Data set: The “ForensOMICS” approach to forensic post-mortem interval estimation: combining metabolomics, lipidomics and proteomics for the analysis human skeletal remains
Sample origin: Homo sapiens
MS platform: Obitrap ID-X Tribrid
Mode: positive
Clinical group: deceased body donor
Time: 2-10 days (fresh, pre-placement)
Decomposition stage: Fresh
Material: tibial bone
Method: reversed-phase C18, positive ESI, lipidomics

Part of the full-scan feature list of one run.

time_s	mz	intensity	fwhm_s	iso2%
226	667.5341	1.1e6	11	-
226	880.6139	1.0e6	9	-
226	800.5625	1.0e6	10	-
226	865.5963	1.0e6	10	-
226	878.6383	9.5e5	9	-
226	391.2854	9.4e5	5	-
226	1185.8483	9.1e5	4	-
226	777.5783	8.7e5	9	-
226	826.6405	8.4e5	9	-
226	884.6805	8.1e5	16	-
226	805.5786	7.7e5	4	-
226	687.4325	7.5e5	7	-
226	866.6333	7.3e5	9	-
226	870.6656	7.2e5	10	-
226	753.4724	7.2e5	13	-
226	974.7279	7.0e5	14	-
226	740.5677	6.7e5	6	-
226	847.5898	6.6e5	8	-
226	601.4709	6.4e5	6	-
226	1028.7577	6.3e5	10	-
226	963.6779	6.2e5	7	-
226	872.6408	6.0e5	11	-
226	894.6661	5.7e5	4	-
226	967.6632	5.5e5	4	-
227	638.4998	6.3e5	8	-
227	839.5655	6.4e5	9	-
228	785.5959	6.2e5	9	-
228	700.5696	5.4e5	9	-
228	993.7244	1.1e6	3	-
228	705.5270	9.2e5	10	-
228	998.7035	9.2e5	10	-
228	902.6314	7.8e5	9	-
228	946.1534	7.6e5	14	-
228	953.6692	7.2e5	6	-
228	1173.8052	5.9e5	7	-
228	850.6054	5.9e5	10	-
228	796.5934	5.6e5	14	-
228	775.0044	5.6e5	6	-
228	724.5368	5.4e5	12	-
229	830.6332	1.3e6	9	-
229	416.3744	1.2e6	5	-
229	663.4808	1.0e6	9	-
229	393.2988	1.0e6	4	-
229	418.3457	7.4e5	5	-
229	523.3977	6.7e5	7	-
229	552.4839	5.8e5	10	-
229	832.5981	5.4e5	6	-
230	691.5118	2.3e6	9	-
230	666.5310	2.3e6	10	-
230	859.5901	1.7e6	9	-
230	833.5741	1.7e6	9	-
230	972.7701	1.6e6	8	-
230	729.5927	1.5e6	6	-
230	887.6159	1.3e6	9	-
230	733.5475	1.3e6	7	-
230	473.3457	1.2e6	6	-
230	844.5961	1.1e6	9	-
230	429.3194	1.1e6	6	-
230	985.7327	1.1e6	9	-
230	631.4934	1.1e6	8	-
230	1014.7791	1.0e6	9	-
230	984.7288	9.8e5	9	-
230	393.2107	9.5e5	7	-
230	619.4402	9.5e5	9	-
230	789.5485	9.0e5	6	-
230	816.5675	8.7e5	7	-
230	1013.6903	8.6e5	10	-
230	969.6654	8.5e5	9	-
230	1013.7680	8.4e5	9	-
230	829.6222	8.3e5	13	-
230	831.5585	8.1e5	9	-
230	440.3271	7.9e5	3	-
230	837.6273	7.9e5	14	-
230	1041.7250	7.8e5	9	-
230	796.5475	7.5e5	5	-
230	873.6062	7.4e5	9	-
230	1085.7532	6.8e5	8	-
230	751.5187	6.8e5	6	-
230	1027.7440	6.8e5	8	-
230	874.6076	6.7e5	6	-
230	910.6570	6.5e5	9	-
230	969.7414	6.4e5	14	-
230	546.4370	6.1e5	7	-
230	981.7685	6.1e5	10	-
230	877.5987	6.0e5	7	-
230	955.6841	6.0e5	9	-
230	786.6057	5.6e5	11	-
230	437.2365	5.6e5	8	-
230	729.4920	5.6e5	6	-
230	925.6399	5.6e5	5	-
230	979.6816	5.5e5	8	-
230	621.4713	5.3e5	8	-
230	798.6085	6.0e5	16	-
231	814.6396	2.4e6	8	-
231	810.6087	2.3e6	11	-
231	815.5643	2.3e6	6	-
231	487.3613	2.3e6	6	-
231	879.6121	2.2e6	9	-
231	901.6273	2.2e6	4	-
231	551.3923	2.1e6	6	-
231	443.3352	1.9e6	8	-
231	1080.7974	1.8e6	9	-
231	455.3717	1.8e6	4	-
231	855.6374	1.3e6	13	-
231	923.6371	1.3e6	6	-
231	575.4134	1.3e6	9	-
231	399.3090	1.2e6	6	-
231	888.1113	1.1e6	3	-
231	970.7535	1.1e6	9	-
231	866.0981	9.9e5	14	-
231	808.5933	9.7e5	13	-
231	784.5930	9.3e5	13	-
231	826.6027	8.7e5	9	-
231	675.5163	8.6e5	15	-
231	990.7235	8.5e5	9	-
231	775.9867	8.4e5	7	-
231	860.5920	7.9e5	9	-
231	1011.7518	7.9e5	10	-
231	834.5762	7.9e5	10	-
231	664.5155	7.7e5	12	-
231	875.5838	7.4e5	9	-
231	819.5105	7.2e5	9	-
231	753.9736	7.2e5	4	-
231	782.5770	7.1e5	13	-
231	775.5691	7.0e5	9	-
231	822.6084	6.8e5	9	-
231	706.5293	6.5e5	11	-
231	666.4999	6.4e5	5	-
231	665.9217	6.1e5	5	-
231	946.6587	6.0e5	7	-
231	561.3977	6.0e5	10	-
231	747.5677	5.9e5	12	-
231	875.6225	5.8e5	6	-
231	908.6462	5.7e5	6	-
232	829.5802	5.5e5	10	-
232	776.5754	1.1e6	10	-
232	831.6384	6.1e5	11	-
232	922.6970	5.6e5	9	-
232	716.5167	5.4e5	15	-
233	1124.8239	2.7e6	2	-
233	840.6549	2.5e6	14	-
233	948.7176	2.5e6	9	-
233	975.7127	2.5e6	7	-
233	823.6570	2.5e6	3	-
233	1036.7700	2.4e6	7	38
233	1008.7369	2.3e6	9	-
233	843.5904	2.3e6	9	-
233	964.7111	2.2e6	9	-
233	998.7848	2.1e6	9	-
233	854.6342	2.1e6	13	-
233	994.7530	2.0e6	14	-
233	1017.7207	2.0e6	7	-
233	817.5794	2.0e6	9	-
233	642.5306	1.9e6	10	-
233	838.6394	1.9e6	15	-
233	836.5898	1.9e6	10	-
233	1019.7357	1.8e6	7	-
233	999.7096	1.7e6	9	-
233	991.7090	1.7e6	9	-
233	1096.7923	1.6e6	3	-
233	1184.8450	1.5e6	6	-
233	993.7422	1.5e6	5	-
233	1140.8190	1.5e6	7	-
233	983.7161	1.5e6	7	-
233	1169.8533	1.5e6	6	-
233	1081.8009	1.5e6	6	-
233	966.7213	1.5e6	7	-
233	1010.7472	1.5e6	9	-
233	945.6551	1.5e6	6	-
233	828.6184	1.4e6	11	-
233	971.6790	1.4e6	2	-
233	531.3873	1.4e6	10	-
233	973.6959	1.4e6	7	-
233	649.5018	1.3e6	7	-
233	1015.7049	1.3e6	9	-
233	669.4710	1.3e6	8	-
233	815.6432	1.3e6	7	-
233	836.6251	1.3e6	15	-
233	692.5149	1.3e6	9	-
233	1012.7639	1.3e6	13	-
233	732.5472	1.2e6	10	-
233	981.6998	1.1e6	3	-
233	968.7374	1.1e6	11	-
233	995.6794	1.1e6	4	-
233	852.6186	1.0e6	12	-
233	868.6490	1.0e6	5	-
233	661.4649	1.0e6	3	-
233	841.5789	1.0e6	2	-
233	811.6121	1.0e6	12	-
233	687.4810	1.0e6	10	-
233	433.3894	9.8e5	8	-
233	1007.7028	9.5e5	9	-
233	709.4464	9.4e5	2	-
233	871.6302	8.6e5	11	-
233	805.5790	8.4e5	5	-
233	1026.7412	8.1e5	9	-
233	1033.7150	8.1e5	9	-
233	772.5487	8.1e5	8	-
233	794.5333	8.1e5	3	-
233	957.7005	7.8e5	9	-
233	523.3363	7.6e5	3	-
233	959.7167	7.5e5	5	-
233	713.4965	7.5e5	7	-
233	1005.6862	6.8e5	9	-
233	827.6051	6.5e5	9	-
233	864.6206	6.5e5	10	-
233	577.4456	6.5e5	5	-
233	910.1246	6.3e5	9	-
233	787.6099	6.3e5	7	-
233	940.7058	6.3e5	9	-
233	924.7125	6.2e5	8	-
233	809.5958	5.9e5	6	-
233	970.6699	5.8e5	6	-
233	798.5641	5.7e5	10	-
233	971.7571	5.7e5	10	-
233	848.6270	5.5e5	12	-
233	914.6903	5.4e5	11	-
233	803.6037	5.3e5	6	-
236	670.5615	2.1e6	7	-
236	450.4162	1.0e6	7	-
236	537.6767	8.3e5	4	-
236	668.9840	6.7e5	5	-
236	624.9573	6.3e5	4	-
236	463.3790	5.7e5	4	-
237	684.5631	1.7e6	7	-
237	656.5098	1.1e6	11	-
237	401.3421	8.3e5	7	-
237	842.6693	8.1e5	10	-
237	692.5464	5.4e5	11	-
238	1052.7657	1.1e6	3	-
238	868.6865	9.1e5	8	-
238	1140.8191	8.7e5	3	-
238	864.6557	7.0e5	13	-
238	1022.7853	5.7e5	7	-
239	685.5435	7.5e5	13	-
241	640.5363	2.4e6	5	-
241	1124.8236	1.7e6	3	-
241	368.4261	1.7e6	6	-
241	684.5400	1.7e6	13	-
241	508.4577	1.6e6	6	-
241	790.5876	1.5e6	6	-
241	1081.8002	1.2e6	2	-
241	682.5264	1.0e6	11	-
241	1184.8448	9.2e5	3	-
241	534.3708	7.6e5	5	-
241	513.4168	7.2e5	6	-
241	698.5903	6.6e5	11	-
244	710.5568	1.7e6	21	-
248	509.6990	7.8e5	2	-
250	1080.7979	1.4e6	11	-
250	596.5099	1.3e6	7	-
250	964.7124	1.3e6	8	-
250	1168.8499	1.2e6	7	-
250	776.5763	1.0e6	10	29
250	1096.7921	9.1e5	5	-
251	950.7276	9.6e5	23	-
251	711.5604	9.2e5	18	-
251	815.0773	8.8e5	3	-
251	894.6654	7.9e5	8	-
251	952.7432	7.7e5	13	-
251	896.6804	5.8e5	10	-
253	866.6712	1.3e6	8	-
253	566.4994	1.2e6	6	-
253	771.0516	9.9e5	5	-
253	612.7615	7.9e5	7	-
253	646.9706	5.5e5	8	-
253	757.0362	5.3e5	23	-
256	668.4828	2.6e6	2	-
256	776.2328	2.1e6	4	55
256	491.3749	1.9e6	2	-
256	804.2637	1.8e6	2	63
256	607.4297	1.7e6	6	-
256	552.4840	1.6e6	4	-
256	626.5356	1.2e6	13	-
256	643.4069	1.1e6	2	-
256	563.7379	1.1e6	16	-
256	731.4592	1.0e6	2	-
256	923.6377	1.0e6	6	-
256	865.5966	9.8e5	3	-
256	612.4274	9.8e5	2	-
256	583.4109	9.7e5	3	-
256	422.3851	9.6e5	7	-
256	1020.7703	9.5e5	18	-
256	822.5731	9.5e5	2	-
256	651.1217	9.4e5	2	-
256	668.9845	9.4e5	2	-
256	735.0237	9.0e5	2	-
256	523.0014	8.6e5	2	-
256	709.9476	8.5e5	3	-
256	651.7905	8.0e5	2	-
256	598.5046	7.9e5	3	-
256	584.4373	7.2e5	6	-
256	508.3264	7.0e5	3	-
256	594.9467	6.9e5	3	-
256	554.3939	6.7e5	6	-
256	717.5231	6.6e5	2	-
256	997.6947	6.4e5	11	-
256	621.8948	6.2e5	3	-
256	452.3590	6.0e5	6	-
256	567.0278	6.0e5	4	-
256	775.4850	5.8e5	8	-
256	749.5407	5.8e5	4	-
256	536.4035	5.8e5	12	-
256	436.3641	5.6e5	4	-
256	570.4211	5.4e5	7	-
256	611.0541	5.3e5	6	-
264	512.4163	2.3e6	9	-
264	556.4423	2.2e6	9	-
264	600.4687	2.1e6	9	-
264	948.7176	2.0e6	22	-
264	904.6922	1.9e6	11	31
264	993.7459	1.7e6	8	-
264	860.6669	1.7e6	11	-
264	746.5631	1.6e6	11	-
264	535.9025	1.6e6	11	-
264	778.5478	1.3e6	12	-
264	527.4354	1.3e6	3	-
264	640.5150	1.3e6	18	-
264	902.1268	1.3e6	9	-
264	727.0260	1.1e6	10	-
264	1037.7742	1.0e6	9	-
264	1081.8017	9.9e5	13	-
264	749.0389	9.7e5	9	-
264	1125.8274	9.5e5	8	-
264	422.3851	9.3e5	9	-
264	709.4461	8.8e5	6	-
264	877.6625	8.8e5	7	-
264	1140.8187	8.6e5	3	-
264	977.7477	8.3e5	5	-
264	496.3854	8.1e5	4	-
264	597.7517	7.6e5	3	-
264	651.4559	7.4e5	8	-
264	1097.7957	7.2e5	6	-
264	1184.8461	6.9e5	6	-
264	887.6107	6.8e5	10	-
264	866.0985	6.8e5	7	-
264	1006.7893	6.1e5	21	-
264	731.9604	5.9e5	3	-
264	1005.7778	5.7e5	11	-
264	761.5490	5.5e5	10	-
264	789.6136	5.3e5	6	-
264	700.5581	5.3e5	10	-
264	505.3907	2.7e6	6	-
264	419.3166	2.2e6	19	-
264	702.5369	2.1e6	10	-
264	857.5998	1.9e6	10	-
264	513.3878	1.8e6	16	-
264	879.6122	1.6e6	10	-
264	814.5767	1.6e6	9	-
264	821.5706	1.4e6	10	-
264	756.5348	1.3e6	10	-
264	688.5217	1.1e6	10	-
264	496.4218	1.1e6	4	-
264	554.0598	9.8e5	3	-
264	540.4476	9.8e5	5	-
264	624.5200	9.8e5	12	-
264	466.4110	9.7e5	4	-
264	408.3694	9.5e5	3	-
264	629.4714	9.2e5	3	-
264	550.4196	9.0e5	27	-
264	510.4370	8.7e5	4	-
264	378.3589	8.4e5	4	-
264	665.4203	8.4e5	9	-
264	800.5629	8.4e5	4	-
264	643.5338	8.3e5	9	-
264	452.3956	8.2e5	10	-
264	584.4736	7.8e5	7	-
264	687.4331	7.4e5	10	-
264	447.3479	7.3e5	9	-
264	581.7029	7.3e5	3	-
264	628.4997	7.1e5	8	-
264	520.3334	6.7e5	8	-
264	666.1319	6.6e5	6	-
264	921.6890	5.9e5	11	-
264	858.6644	5.6e5	10	-
264	817.6442	5.6e5	15	-
264	797.4983	5.4e5	9	-
264	643.9085	5.3e5	10	-
265	622.4399	6.9e5	5	-
266	647.4858	1.7e6	15	-
266	508.4578	1.2e6	7	-
266	589.4832	7.6e5	12	-
266	641.5185	6.8e5	11	-
266	859.1035	6.7e5	5	-
266	680.8072	6.6e5	6	-
266	598.4199	6.4e5	12	-
266	627.1023	6.4e5	8	-
266	665.7973	5.7e5	8	-
266	671.5653	1.8e6	11	-
267	642.5305	2.1e6	16	-
268	660.9866	9.6e5	11	-
268	552.6870	5.7e5	11	-
269	695.5652	1.4e6	14	-
271	441.2983	9.6e5	24	-
274	1052.7656	1.3e6	4	-
274	1169.8534	1.0e6	4	-
275	1097.7955	7.5e5	5	-
275	605.4780	7.1e5	19	-
275	1168.8494	1.7e6	4	-
275	1080.7974	1.6e6	4	-
